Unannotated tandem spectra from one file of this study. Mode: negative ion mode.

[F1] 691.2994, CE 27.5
• 95.0129|3
• 109.0287|2
• 123.0080|18
• 135.0445|33
• 138.0317|11
• 153.0552|5
• 166.9982|19
• 182.0218|59
• 183.0253|2
• 191.0714|4
• 197.0454|100
• 198.0489|5
• 205.0871|4
• 297.0983|3
• 331.1923|29
• 332.1958|3
• 629.2976|4
• 691.2984|5

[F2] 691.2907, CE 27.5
• 59.0126|15
• 61.9871|23
• 78.9579|13
• 88.9869|16
• 96.9590|8
• 123.0805|8
• 133.0287|10
• 135.0445|26
• 148.0523|15
• 149.0603|5
• 151.0755|11
• 152.0794|6
• 152.9945|8
• 161.0241|33
• 163.0755|5
• 179.0352|24
• 191.0553|12
• 191.0708|6
• 195.0664|23
• 196.0696|18
• 197.0713|10
• 198.0731|5
• 221.0455|5
• 277.2175|5
• 281.0663|5
• 323.0778|14
• 329.1770|43
• 330.1795|8
• 341.0889|16
• 347.1887|21
• 413.2089|4
• 534.2141|4
• 609.2680|5
• 655.2791|7
• 655.3832|9
• 691.2883|100

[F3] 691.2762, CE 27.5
• 59.0127|2
• 78.9580|70
• 96.9687|54
• 191.0560|5
• 233.0950|100
• 234.0985|6

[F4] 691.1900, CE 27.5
• 85.0284|6
• 87.0078|3
• 93.0337|9
• 111.0442|3
• 119.0494|5
• 135.0445|8
• 161.0238|4
• 163.0396|9
• 173.0452|5
• 179.0347|7
• 191.0559|100
• 192.0588|5
• 251.1054|2
• 255.1024|2
• 337.0937|5
• 353.0905|5
• 499.1252|3
• 517.1326|6
• 691.1888|28

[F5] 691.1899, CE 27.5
• 85.0285|7
• 87.0076|3
• 93.0337|5
• 111.0445|3
• 119.0495|33
• 127.0392|3
• 163.0396|46
• 173.0447|3
• 191.0558|100
• 337.0935|32
• 338.0967|3
• 353.0885|9

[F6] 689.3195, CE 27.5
• 81.0335|4
• 109.0650|2
• 111.0443|6
• 125.0237|14
• 151.0759|31
• 195.0661|100
• 196.0694|5
• 689.3193|14

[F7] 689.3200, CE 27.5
• 59.0126|3
• 61.9872|2
• 71.0127|2
• 81.0337|5
• 109.0650|3
• 111.0443|5
• 125.0238|8
• 151.0760|39
• 195.0662|100
• 196.0696|7
• 209.0821|3
• 209.1175|2
• 219.0664|24
• 220.0701|2
• 237.0776|8
• 331.1925|4
• 357.1202|21
• 689.3179|15

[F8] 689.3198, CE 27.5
• 81.0335|4
• 109.0650|2
• 111.0443|3
• 125.0237|5
• 151.0759|26
• 191.0713|2
• 195.0661|100
• 196.0696|5
• 331.1923|14
• 357.1200|7

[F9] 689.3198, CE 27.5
• 81.0335|4
• 109.0650|2
• 111.0443|3
• 125.0237|5
• 151.0759|27
• 195.0661|100
• 196.0695|5
• 331.1923|9
• 357.1198|7
• 689.3187|2

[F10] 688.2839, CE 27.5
• 61.9872|100
• 151.0760|8
• 152.0794|2

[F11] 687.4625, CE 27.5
• 59.0127|7
• 78.9579|85
• 96.9686|9
• 152.9953|58
• 174.9919|2
• 195.1394|5
• 217.0031|6
• 255.2333|100
• 256.2366|10
• 277.2175|5
• 295.2286|22
• 391.2264|34
• 392.2290|4
• 409.2368|13
• 431.2211|11
• 462.8960|3
• 687.4623|52

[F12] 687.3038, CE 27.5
• 59.0126|22
• 71.0126|2
• 71.0491|5
• 108.0209|3
• 119.0496|3
• 121.0286|2
• 123.0443|4
• 123.0808|19
• 135.0445|12
• 136.0524|11
• 151.0396|3
• 151.0759|3
• 189.0922|2
• 191.0711|15
• 195.0661|100
• 196.0696|5
• 205.0869|14
• 329.1765|91
• 330.1799|10
• 347.1872|21
• 348.1899|2
• 357.1202|8
• 687.3031|5

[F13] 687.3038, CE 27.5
• 81.0334|4
• 109.0649|2
• 111.0443|3
• 125.0237|5
• 134.0366|8
• 149.0602|3
• 151.0758|27
• 178.0268|5
• 193.0504|15
• 195.0660|100
• 196.0695|5
• 329.1763|12
• 331.1920|4
• 357.1200|6
• 687.3055|4

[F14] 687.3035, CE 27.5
• 59.0127|2
• 61.9872|23
• 71.0128|2
• 91.0179|4
• 107.0858|5
• 109.0650|6
• 122.0365|4
• 123.0808|3
• 133.0653|4
• 135.0446|5
• 151.0759|100
• 152.0793|5
• 177.0554|29
• 178.0269|2
• 191.0714|2
• 193.0503|4
• 195.0662|16
• 197.1177|2
• 205.0873|2
• 209.1183|2
• 329.1770|3
• 331.1923|3
• 347.1879|3
• 357.1201|4
• 383.0988|2
• 467.1934|26
• 468.1953|3
• 687.3044|87

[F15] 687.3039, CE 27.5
• 81.0335|3
• 109.0650|2
• 111.0443|3
• 125.0237|5
• 151.0760|26
• 195.0661|100
• 196.0695|6
• 687.3033|8

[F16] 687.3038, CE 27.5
• 81.0335|4
• 109.0650|2
• 111.0443|3
• 125.0237|5
• 151.0759|24
• 195.0662|100
• 196.0696|6
• 329.1765|8
• 357.1199|7
• 687.3031|2

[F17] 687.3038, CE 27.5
• 81.0335|5
• 109.0650|2
• 111.0443|4
• 123.0808|3
• 125.0237|5
• 151.0759|28
• 191.0712|3
• 195.0661|100
• 196.0696|5
• 205.0870|2
• 329.1765|25
• 330.1798|3
• 357.1198|3

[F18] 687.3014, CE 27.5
• 59.0126|5
• 61.9872|15
• 71.0127|5
• 81.0336|2
• 85.0286|2
• 89.0235|2
• 91.0179|5
• 101.0231|3
• 107.0856|6
• 109.0651|9
• 113.0237|3
• 122.0365|2
• 133.0652|6
• 135.0441|3
• 151.0759|100
• 152.0793|5
• 177.0553|38
• 187.1120|3
• 191.0559|3
• 195.0661|19
• 197.1174|3
• 205.0867|3
• 207.1023|3
• 209.1179|3
• 225.1125|4
• 313.1818|3
• 329.1767|2
• 357.1193|4
• 467.1934|5
• 687.3057|100

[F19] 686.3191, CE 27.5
• 59.0127|7
• 61.9872|8
• 71.0129|4
• 85.0284|2
• 131.0368|3
• 135.0445|4
• 161.0240|4
• 179.0344|2
• 191.0711|23
• 195.0662|4
• 197.1184|2
• 205.0869|18
• 221.0809|3
• 331.1922|100
• 332.1959|12

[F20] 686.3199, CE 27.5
• 71.0127|3
• 123.0806|2
• 125.0237|2
• 131.0370|5
• 132.0450|5
• 151.0759|14
• 161.0241|4
• 161.0449|2
• 179.0345|3
• 191.0711|18
• 195.0660|41
• 205.0869|14
• 209.0817|3
• 329.1765|8
• 331.1922|100
• 332.1954|11
• 349.2026|3

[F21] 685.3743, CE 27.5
• 59.0127|7
• 61.9871|1
• 69.0335|1
• 71.0127|1
• 83.0128|1
• 85.0283|1
• 97.0286|31
• 97.0650|1
• 109.0288|2
• 122.0363|2
• 123.0811|1
• 127.0758|11
• 135.0447|1
• 161.0959|1
• 163.1111|1
• 165.0549|1
• 165.0920|1
• 179.1072|1
• 187.1119|1
• 189.1284|15
• 191.0708|4
• 203.1443|4
• 205.0871|14
• 207.1024|5
• 221.1548|1
• 245.0790|2
• 269.1920|8
• 283.1711|5
• 287.2022|2
• 295.1699|1
• 313.1818|43
• 314.1839|4
• 331.1924|37
• 332.1953|4
• 353.1741|12
• 685.3738|100

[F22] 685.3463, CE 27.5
• 59.0127|37
• 71.0127|18
• 73.0284|7
• 83.0128|4
• 85.0285|12
• 89.0235|3
• 95.0128|2
• 99.0078|3
• 101.0235|14
• 113.0236|10
• 134.0367|5
• 161.0452|3
• 178.0270|4
• 191.0559|3
• 193.0504|12
• 329.1762|3
• 463.2712|5
• 481.2821|13
• 523.2928|100
• 524.2963|17

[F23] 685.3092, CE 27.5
• 58.0049|4
• 59.0126|73
• 71.0127|64
• 72.9919|4
• 73.0284|22
• 85.0284|9
• 89.0234|100
• 96.9592|4
• 99.0078|39
• 101.0235|46
• 113.0236|9
• 119.0342|4
• 125.0238|6
• 131.0343|17
• 133.0288|4
• 135.0445|15
• 149.0450|73
• 161.0241|11
• 161.0447|4
• 173.0448|4
• 179.0345|7
• 191.0558|34
• 221.0673|5
• 251.0773|8
• 269.1192|3
• 271.0246|5
• 293.0873|3
• 299.0203|8
• 311.0995|5
• 313.0356|6
• 331.0456|5
• 331.1188|4
• 353.0869|5
• 581.2999|7
• 625.2880|82
• 626.2913|13

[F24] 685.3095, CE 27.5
• 59.0127|61
• 61.9873|3
• 69.0334|2
• 71.0127|48
• 72.9920|3
• 73.0284|14
• 85.0285|7
• 89.0234|91
• 97.0286|16
• 99.0078|25
• 101.0235|37
• 113.0235|9
• 125.0238|22
• 127.0757|5
• 131.0343|16
• 143.0349|4
• 149.0450|69
• 161.0459|4
• 189.1282|18
• 191.0558|13
• 191.0716|3
• 193.0508|4
• 205.0871|13
• 207.1025|3
• 221.0658|5
• 251.0776|3
• 269.1913|5
• 275.0779|8
• 293.0889|14
• 311.0996|4
• 313.1818|100
• 314.1853|9
• 331.1922|90
• 332.1954|8
• 373.2022|4
• 685.3073|2

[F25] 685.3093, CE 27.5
• 59.0127|58
• 71.0127|54
• 72.9921|5
• 73.0284|16
• 78.9579|11
• 83.0128|2
• 85.0285|9
• 87.0075|4
• 89.0234|71
• 93.0335|5
• 96.9686|7
• 99.0078|31
• 101.0235|34
• 113.0237|9
• 119.0339|4
• 119.0491|5
• 125.0237|6
• 131.0343|13
• 135.0440|2
• 149.0451|47
• 161.0449|4
• 163.0398|5
• 173.0454|5
• 191.0560|29
• 191.0715|4
• 205.0864|3
• 221.0660|4
• 233.0949|8
• 234.0989|2
• 251.0770|6
• 293.0890|4
• 311.0993|3
• 313.1814|13
• 493.2453|2
• 625.2881|100
• 626.2914|18

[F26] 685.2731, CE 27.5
• 67.0179|3
• 85.0284|4
• 87.0078|5
• 93.0336|21
• 111.0441|3
• 119.0494|5
• 163.0396|7
• 173.0453|6
• 191.0558|100
• 192.0594|4
• 337.0936|32
• 338.0963|3

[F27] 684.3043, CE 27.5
• 59.0126|3
• 61.9871|7
• 71.0126|5
• 71.0491|4
• 85.0283|4
• 101.0234|3
• 113.0237|3
• 123.0807|20
• 131.0370|6
• 132.0447|6
• 133.0290|4
• 135.0445|5
• 161.0239|6
• 161.0449|7
• 179.0343|2
• 191.0554|3
• 191.0709|16
• 205.0868|15
• 285.1866|2
• 294.0989|6
• 329.1765|100
• 330.1800|9
• 347.1875|12
• 621.2593|2

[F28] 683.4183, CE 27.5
• 59.0127|3
• 137.0966|55
• 138.1003|3
• 171.1026|2
• 205.1602|4
• 207.1753|40
• 208.1787|3
• 251.1657|100
• 252.1689|10

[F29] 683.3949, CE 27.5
• 60.0522|13
• 69.9526|89
• 78.9579|32
• 110.9842|19
• 127.9203|14
• 172.8970|15
• 219.9219|18
• 255.2327|60
• 277.2188|100
• 278.2196|17
• 306.3829|18
• 433.9266|15

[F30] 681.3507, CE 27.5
• 59.0127|100
• 69.0334|10
• 71.0127|7
• 73.0284|3
• 85.0284|5
• 97.0285|26
• 101.0234|5
• 113.0236|11
• 115.0392|7
• 143.0344|5
• 161.0452|3
• 319.2286|7
• 373.2758|3
• 417.2655|42
• 418.2689|6
• 441.2656|9
• 459.2744|4

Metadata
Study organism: Solidago canadensis
MS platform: Q Exactive
Project: Reference metabolome of Solidago canadensis, several tissues, redundant spectra removed
